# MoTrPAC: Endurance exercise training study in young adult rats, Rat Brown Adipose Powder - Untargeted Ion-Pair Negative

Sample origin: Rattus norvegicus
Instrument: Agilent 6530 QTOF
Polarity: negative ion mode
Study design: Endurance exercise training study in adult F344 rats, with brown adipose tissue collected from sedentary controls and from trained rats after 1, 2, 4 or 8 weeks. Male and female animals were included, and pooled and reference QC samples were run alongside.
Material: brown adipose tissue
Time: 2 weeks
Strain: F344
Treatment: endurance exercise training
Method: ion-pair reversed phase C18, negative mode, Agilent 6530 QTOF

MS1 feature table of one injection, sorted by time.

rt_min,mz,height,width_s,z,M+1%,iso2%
15.38,742.272,2.2e3,5,-,-,-
15.38,769.276,2.1e3,5,-,-,-
15.39,1058.604,1.0e4,5,1,56,23
15.39,1143.580,6.2e3,5,1,52,17
15.39,966.641,3.3e3,4,1,68,-
15.39,547.323,2.5e3,5,1,38,-
15.41,979.577,8.3e3,4,1,54,19
15.41,818.204,7.6e3,8,1,30,-
15.41,541.291,7.5e3,5,1,30,-
15.41,903.182,5.1e3,8,1,33,-
15.41,1064.555,4.8e3,5,1,53,-
15.41,645.275,3.7e3,5,-,-,-
15.41,1052.335,3.4e3,10,1,46,32
15.41,1075.693,3.0e3,5,-,-,-
15.41,363.222,2.6e3,6,-,-,-
15.41,1149.530,2.6e3,5,-,-,-
15.43,665.340,9.3e3,5,1,36,-
15.43,662.366,8.1e3,6,1,32,12
15.43,1169.597,5.9e3,6,1,57,25
15.43,437.290,5.8e3,4,1,30,-
15.43,613.288,3.9e3,5,1,35,-
15.43,566.349,3.0e3,5,1,39,-
15.43,1101.709,2.8e3,4,-,-,-
15.43,402.297,2.2e3,49,-,-,-
15.44,774.565,1.0e4,5,1,54,16
15.44,435.252,5.8e3,6,-,-,-
15.44,729.384,5.7e3,5,1,38,-
15.44,1189.661,5.3e3,5,1,72,28
15.44,1163.645,4.8e3,8,1,63,27
15.44,498.248,4.1e3,6,1,36,-
15.44,630.377,4.0e3,5,-,-,-
15.44,506.326,3.5e3,6,-,-,-
15.46,923.247,1.0e4,7,1,33,-
15.46,633.352,6.7e3,6,1,33,-
15.46,1008.224,6.7e3,6,1,34,-
15.46,507.442,5.1e3,4,1,34,-
15.46,1093.201,4.0e3,6,1,39,-
15.46,748.550,3.8e3,6,1,60,-
15.46,988.159,3.1e3,8,-,-,-
15.46,729.421,2.8e3,7,-,-,-
15.46,529.428,2.7e3,5,-,-,-
15.46,417.225,2.4e3,5,-,-,-
15.46,420.198,2.4e3,5,-,-,-
15.46,821.434,2.3e3,4,-,-,-
15.46,1073.136,2.3e3,8,1,46,-
15.48,848.581,6.8e3,4,1,62,-
15.48,486.876,5.6e3,4,-,-,-
15.48,395.249,5.6e3,5,-,-,-
15.48,822.569,4.4e3,4,-,-,-
15.48,656.833,3.9e3,5,-,-,-
15.48,826.786,3.3e3,4,-,-,-
15.48,1178.178,3.3e3,5,1,42,-
15.48,741.808,3.0e3,7,-,-,-
15.48,457.401,2.6e3,5,-,-,-
15.48,316.921,2.5e3,5,-,-,-
15.48,572.327,2.3e3,5,-,-,-
15.49,511.304,4.8e3,6,-,-,-
15.49,410.241,3.7e3,5,-,-,-
15.49,655.471,3.0e3,4,-,-,-
15.49,677.453,2.7e3,4,-,-,-
15.49,283.241,2.4e3,6,-,-,-
15.51,1120.667,7.8e3,6,1,76,23
15.51,1109.185,7.2e3,8,-,-,-
15.51,1025.211,4.3e3,8,-,-,-
15.51,1179.628,4.0e3,6,1,61,-
15.53,1094.651,8.1e3,6,1,66,23
15.53,766.301,5.7e3,5,1,34,15
15.53,439.275,3.2e3,4,-,-,-
15.53,640.348,2.3e3,7,-,-,-
15.54,241.217,7.3e3,5,1,19,-
15.54,763.326,4.3e3,5,-,-,-
15.54,518.287,2.9e3,6,-,-,-
15.54,576.363,2.3e3,11,-,-,-
15.56,521.262,1.1e4,6,1,32,-
15.56,1024.208,1.1e4,8,-,-,-
15.56,606.239,6.4e3,6,1,33,-
15.56,1058.593,5.1e3,5,1,82,-
15.56,483.300,3.8e3,5,-,-,-
15.56,743.447,3.3e3,8,1,55,-
15.56,1143.571,2.8e3,5,1,58,-
15.56,527.327,2.7e3,5,-,-,-
15.56,499.279,2.6e3,5,-,-,-
15.58,538.351,1.0e4,6,1,30,-
15.58,925.541,6.6e3,4,-,-,-
15.58,1194.162,5.6e3,8,1,37,-
15.58,691.217,4.6e3,6,1,28,-
15.58,824.585,4.1e3,5,1,51,19
15.58,1110.190,3.1e3,8,-,-,-
15.58,390.312,2.3e3,33,-,-,-
15.59,467.240,6.6e3,5,1,15,-
15.59,470.214,6.6e3,6,1,32,-
15.59,798.565,6.1e3,6,1,54,-
15.59,485.145,4.9e3,5,-,-,-
15.59,782.571,4.3e3,4,1,41,-
15.59,776.193,3.4e3,6,-,-,-
15.59,796.259,3.1e3,5,1,32,-
15.59,714.434,2.9e3,4,1,57,-
15.59,626.309,2.7e3,8,-,-,-
15.59,861.170,2.7e3,5,1,37,-
15.59,487.142,2.5e3,4,-,-,-
